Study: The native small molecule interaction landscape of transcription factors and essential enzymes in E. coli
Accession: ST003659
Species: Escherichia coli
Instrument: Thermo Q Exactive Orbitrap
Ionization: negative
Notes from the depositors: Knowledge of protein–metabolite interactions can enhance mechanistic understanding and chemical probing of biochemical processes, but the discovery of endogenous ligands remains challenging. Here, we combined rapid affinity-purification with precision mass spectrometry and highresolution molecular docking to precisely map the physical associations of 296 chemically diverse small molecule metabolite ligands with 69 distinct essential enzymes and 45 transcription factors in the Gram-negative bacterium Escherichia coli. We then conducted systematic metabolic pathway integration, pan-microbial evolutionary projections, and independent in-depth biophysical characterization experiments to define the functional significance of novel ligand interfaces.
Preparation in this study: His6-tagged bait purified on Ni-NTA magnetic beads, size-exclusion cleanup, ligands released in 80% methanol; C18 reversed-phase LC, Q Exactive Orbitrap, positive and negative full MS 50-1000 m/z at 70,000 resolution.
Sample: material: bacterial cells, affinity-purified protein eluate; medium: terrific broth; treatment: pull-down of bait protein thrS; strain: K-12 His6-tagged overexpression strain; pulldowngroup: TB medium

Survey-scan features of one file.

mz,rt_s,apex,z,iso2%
752.753,67,1.2e6,1,41
970.679,67,1.2e6,1,36
1056.648,67,1.2e6,1,-
176.975,67,1.2e6,-,-
718.274,67,1.2e6,-,-
804.241,67,1.2e6,1,-
789.403,67,1.2e6,-,-
666.279,67,1.1e6,1,-
754.081,67,1.1e6,-,-
771.256,67,1.1e6,-,-
860.045,67,1.1e6,-,-
1089.634,67,1.1e6,1,-
767.413,67,1.0e6,-,-
121.031,67,1.0e6,-,-
732.091,67,1.0e6,-,-
614.813,67,1.0e6,-,-
805.735,67,1.0e6,-,-
686.275,67,1.0e6,2,-
998.674,67,9.4e5,-,-
310.935,67,9.4e5,-,-
944.019,67,9.3e5,-,-
680.784,67,9.1e5,-,-
824.238,67,9.1e5,-,-
889.723,67,9.0e5,-,-
683.438,67,8.8e5,-,-
995.687,67,8.7e5,-,-
858.717,67,8.6e5,-,-
786.748,67,8.5e5,-,-
376.906,67,8.2e5,-,-
719.261,67,7.9e5,1,-
930.201,67,7.6e5,-,-
270.942,67,7.5e5,-,-
633.293,67,7.5e5,2,-
772.243,67,7.4e5,-,-
1001.331,67,7.3e5,-,-
1248.580,67,7.2e5,-,-
1120.629,67,7.2e5,-,-
613.297,67,7.2e5,-,-
416.899,67,7.1e5,-,-
979.341,67,7.1e5,-,-
698.277,67,7.0e5,-,-
641.775,67,6.9e5,-,-
966.008,67,6.9e5,-,-
860.716,67,6.8e5,-,-
1109.630,67,6.7e5,-,-
696.774,67,6.6e5,-,-
714.753,67,6.5e5,1,-
739.256,67,6.5e5,2,-
892.710,67,6.5e5,-,-
911.700,67,6.3e5,-,-
1195.598,67,6.0e5,-,-
706.778,67,5.8e5,-,-
910.206,67,5.7e5,1,-
1144.631,67,5.7e5,-,-
792.238,67,5.7e5,2,-
482.871,67,5.7e5,-,-
593.807,67,5.6e5,-,-
878.207,67,5.5e5,2,-
964.682,67,5.4e5,-,-
1085.304,67,5.4e5,-,-
785.253,67,5.3e5,-,-
979.668,67,5.3e5,-,-
898.203,67,5.3e5,2,-
707.768,67,5.3e5,-,-
1098.653,67,5.3e5,-,-
983.184,67,5.3e5,-,-
845.221,67,5.3e5,2,-
825.225,67,5.2e5,-,-
1049.984,67,5.2e5,-,-
1037.154,67,5.2e5,-,-
800.722,67,5.1e5,1,-
873.703,67,5.1e5,-,-
963.187,67,5.0e5,-,-
1162.610,67,5.0e5,-,-
1354.544,67,4.9e5,-,-
608.788,67,4.8e5,-,-
789.736,67,4.8e5,3,-
931.189,67,4.7e5,-,-
984.172,67,4.7e5,2,-
1035.680,67,4.7e5,-,-
560.315,67,4.6e5,-,-
1076.643,67,4.5e5,-,-
813.732,67,4.5e5,-,-
1016.169,67,4.5e5,-,-
918.703,67,4.4e5,-,-
836.742,67,4.4e5,-,-
1288.571,67,4.4e5,-,-
1226.590,67,4.4e5,-,-
522.863,67,4.4e5,-,-
754.415,67,4.2e5,3,-
1070.646,67,4.2e5,-,-
267.951,67,4.1e5,-,-
1141.643,67,4.1e5,-,-
825.058,67,4.0e5,3,-
601.805,67,4.0e5,-,-
803.753,67,4.0e5,-,-
847.387,67,4.0e5,-,-
838.390,67,4.0e5,-,-
812.740,67,3.9e5,-,-
1037.324,67,3.9e5,3,-
